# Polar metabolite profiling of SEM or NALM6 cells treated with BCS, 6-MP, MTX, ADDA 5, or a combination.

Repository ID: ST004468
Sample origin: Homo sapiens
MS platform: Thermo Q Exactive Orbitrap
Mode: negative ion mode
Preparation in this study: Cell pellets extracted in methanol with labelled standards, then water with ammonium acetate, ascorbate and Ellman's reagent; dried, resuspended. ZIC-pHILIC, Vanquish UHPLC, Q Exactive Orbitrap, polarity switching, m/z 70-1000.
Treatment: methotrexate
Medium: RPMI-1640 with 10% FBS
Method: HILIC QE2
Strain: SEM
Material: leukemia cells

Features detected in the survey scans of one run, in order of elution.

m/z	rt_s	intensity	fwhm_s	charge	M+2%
243.979	1121	2.4e5	21	-	-
481.887	1121	2.3e5	24	-	-
134.974	1121	2.2e5	32	-	-
246.942	1121	2.0e5	12	-	-
690.278	1121	2.0e5	3	-	-
408.883	1121	1.9e5	6	-	-
244.963	1123	4.3e5	25	-	-
268.909	1123	2.6e5	28	-	-
310.935	1123	2.4e6	29	1	-
96.988	1123	2.2e6	38	-	-
230.936	1123	1.8e6	30	-	-
908.710	1123	1.2e6	25	-	-
480.853	1123	1.2e6	22	-	-
864.722	1123	1.2e6	25	1	-
246.898	1123	1.1e6	30	-	-
950.691	1123	8.6e5	19	-	-
270.929	1123	8.6e5	27	-	-
983.676	1123	7.5e5	19	-	-
522.863	1123	7.4e5	20	-	-
739.261	1123	6.1e5	17	2	-
91.639	1123	5.1e5	25	-	-
792.244	1123	4.8e5	23	-	-
294.886	1123	4.6e5	28	-	-
334.875	1123	4.5e5	26	-	-
873.381	1123	4.4e5	25	-	-
825.230	1123	4.2e5	22	-	-
354.859	1123	3.8e5	13	-	-
898.208	1123	3.8e5	16	-	-
294.917	1123	3.7e5	26	-	-
498.819	1123	3.3e5	13	-	-
394.852	1123	3.0e5	21	-	-
79.865	1123	2.9e5	9	-	-
383.889	1123	2.8e5	19	-	-
226.018	1123	2.5e5	5	-	-
580.814	1123	2.5e5	16	-	-
91.638	1123	2.2e5	25	-	-
100.219	1123	1.9e5	25	-	-
167.962	1123	1.8e5	17	-	-
442.865	1124	1.1e6	24	-	-
683.443	1124	4.7e5	19	-	-
567.831	1124	2.2e5	15	-	-
771.746	1124	2.9e6	22	1	-
206.951	1124	2.1e6	33	-	-
336.900	1124	1.4e6	29	1	-
897.707	1124	1.4e6	23	-	-
877.711	1124	1.3e6	26	-	-
228.920	1124	7.5e5	23	-	-
613.300	1124	6.4e5	19	-	-
838.061	1124	5.4e5	30	-	-
400.840	1124	5.3e5	26	-	-
666.783	1124	4.6e5	20	-	-
162.951	1124	3.9e5	9	-	-
845.728	1124	3.6e5	7	-	-
759.763	1124	3.5e5	17	-	-
489.853	1124	3.5e5	22	-	-
484.850	1124	3.3e5	21	-	-
228.917	1124	3.3e5	6	-	-
162.973	1124	2.5e5	13	-	-
188.933	1124	2.3e5	7	-	-
628.830	1124	2.1e5	8	-	-
706.783	1124	2.1e5	10	-	-
150.964	1124	2.0e5	25	-	-
70.313	1124	1.9e5	6	-	-
294.881	1124	1.9e5	20	-	-
652.791	1125	2.6e6	23	-	-
277.925	1125	1.7e6	25	-	-
309.951	1125	1.2e6	26	1	-
482.871	1125	9.7e5	24	1	-
686.280	1125	6.6e5	23	2	-
458.827	1125	3.8e5	28	-	-
270.942	1126	2.9e6	29	-	-
376.907	1126	1.8e6	28	1	-
269.958	1126	1.7e6	29	-	-
416.899	1126	1.7e6	28	-	-
402.872	1126	1.6e6	26	-	-
348.888	1126	1.2e6	25	-	-
343.897	1126	9.9e5	23	-	-
184.969	1126	8.8e5	39	-	-
237.932	1126	7.6e5	26	-	-
772.248	1126	6.5e5	10	2	-
508.835	1126	6.1e5	25	-	-
754.086	1126	4.7e5	35	-	-
162.906	1126	4.5e5	20	-	-
588.836	1126	3.8e5	22	-	-
931.194	1126	3.5e5	17	-	-
692.785	1126	3.1e5	20	-	-
294.890	1126	3.1e5	27	-	-
225.969	1126	3.0e5	20	-	-
400.846	1126	2.8e5	26	-	-
124.003	1126	2.6e5	19	-	-
454.351	1126	2.6e5	23	-	-
334.734	1126	2.1e5	14	-	-
779.762	1126	2.0e5	6	-	-
673.798	1126	1.8e5	14	-	-
165.974	1126	1.8e5	10	-	-
293.920	1126	1.7e5	23	-	-
140.979	1127	2.7e6	33	-	-
162.955	1127	8.1e5	9	-	-
931.696	1127	7.6e5	23	-	-
614.803	1127	6.9e5	25	-	-
164.979	1127	6.0e5	36	-	-
732.093	1127	5.0e5	9	-	-
845.228	1127	4.3e5	22	-	-
220.919	1127	3.7e5	26	-	-
162.970	1127	3.7e5	30	-	-
878.213	1127	3.5e5	22	-	-
156.956	1127	3.1e5	19	-	-
803.072	1127	3.1e5	10	-	-
654.791	1127	2.9e5	16	-	-
400.903	1127	2.2e5	6	-	-
527.330	1127	2.1e5	20	-	-
103.414	1127	2.0e5	6	-	-
164.965	1129	1.4e6	33	-	-
256.927	1129	8.6e5	28	-	-
190.944	1129	5.2e5	33	-	-
792.745	1129	3.8e5	16	-	-
122.974	1129	3.2e5	17	-	-
268.939	1129	3.1e5	25	-	-
162.954	1130	8.4e5	13	-	-
468.855	1130	3.8e5	23	-	-
229.021	1130	2.0e5	5	-	-
167.962	1130	1.9e5	13	-	-
222.916	1130	1.8e5	5	-	-
229.026	1132	2.8e5	16	-	-
228.843	1132	2.2e5	7	-	-
895.372	1133	2.9e5	20	-	-
162.975	1133	1.7e5	6	-	-
163.016	1136	3.1e5	12	-	-
228.917	1136	2.2e5	6	-	-
944.024	1136	2.0e5	10	-	-
803.072	1139	1.7e5	10	-	-
111.010	1146	4.0e5	36	-	-
99.009	1148	2.2e5	36	-	-
673.769	1149	2.6e5	7	1	-
726.750	1149	2.5e5	7	1	-
746.746	1149	2.3e5	9	1	-
799.730	1149	2.2e5	9	1	-
693.765	1149	2.1e5	7	-	-
779.733	1149	1.9e5	9	-	-
118.943	1149	1.9e5	34	-	-
852.714	1149	1.8e5	7	-	-
640.782	1150	2.3e5	7	1	-
946.669	1151	2.2e5	9	1	-
620.786	1151	2.1e5	7	1	-
408.855	1152	4.9e5	9	1	-
628.773	1152	4.3e5	8	1	9
355.873	1152	4.2e5	9	1	-
840.704	1152	3.7e5	7	1	-
375.869	1152	3.2e5	10	1	-
734.737	1152	2.9e5	7	-	-
562.800	1152	2.7e5	9	1	-
350.870	1153	1.4e6	12	1	-
416.842	1153	1.4e6	9	1	6
456.835	1153	7.1e5	11	1	-
522.806	1153	4.2e5	9	1	-
856.678	1154	2.4e5	8	-	-
363.860	1154	2.0e5	6	1	-
244.906	1155	3.0e6	14	1	7
310.878	1155	1.9e6	12	1	8
644.746	1155	2.2e5	6	1	17
284.898	1155	2.1e5	11	-	-
578.774	1155	2.0e5	8	1	18
750.713	1155	1.9e5	8	-	-
472.808	1156	4.8e5	9	1	14
538.780	1156	2.9e5	8	1	17
424.829	1156	2.1e5	6	1	-
178.935	1157	2.2e6	18	1	8
366.844	1158	8.5e5	9	1	13
432.816	1158	8.3e5	8	1	13
660.720	1158	1.9e5	7	1	22
326.852	1158	1.3e6	13	-	-
488.782	1159	3.2e5	9	1	27
554.755	1159	2.8e5	8	1	27
448.790	1160	6.6e5	9	1	19
161.959	1160	2.0e5	24	-	-
328.849	1160	1.9e5	11	-	-
570.729	1161	2.6e5	9	1	28
138.943	1161	3.0e6	26	1	8
260.880	1161	2.0e6	21	1	15
72.970	1161	1.2e6	9	-	-
182.932	1161	8.0e5	26	-	-
382.818	1161	6.9e5	15	1	21
504.756	1161	3.0e5	15	1	31
586.703	1164	2.4e5	14	1	30
99.009	1166	1.9e5	8	-	-
72.970	1169	1.7e6	25	-	-
480.738	1169	5.2e5	35	1	-
276.854	1170	1.7e6	26	1	21
95.986	1170	1.5e6	32	-	-
139.977	1170	1.1e6	32	-	-
194.909	1170	5.5e5	26	-	-
358.800	1172	1.0e6	29	1	29
482.736	1172	1.8e5	35	-	-
292.828	1172	8.8e5	23	-	-
414.766	1172	5.5e5	31	1	36
118.959	1172	4.5e5	31	-	-
294.826	1172	2.5e5	23	-	-
156.915	1172	1.9e5	23	-	-
160.951	1173	2.0e6	35	-	-
154.917	1173	1.2e6	24	-	-
198.906	1173	1.0e6	26	1	16
496.712	1173	4.0e5	28	1	-
536.704	1175	2.2e5	34	-	-
374.774	1176	5.5e5	24	1	33
430.740	1176	2.2e5	23	1	45
498.710	1176	1.7e5	26	-	-
618.652	1178	1.7e5	31	1	-
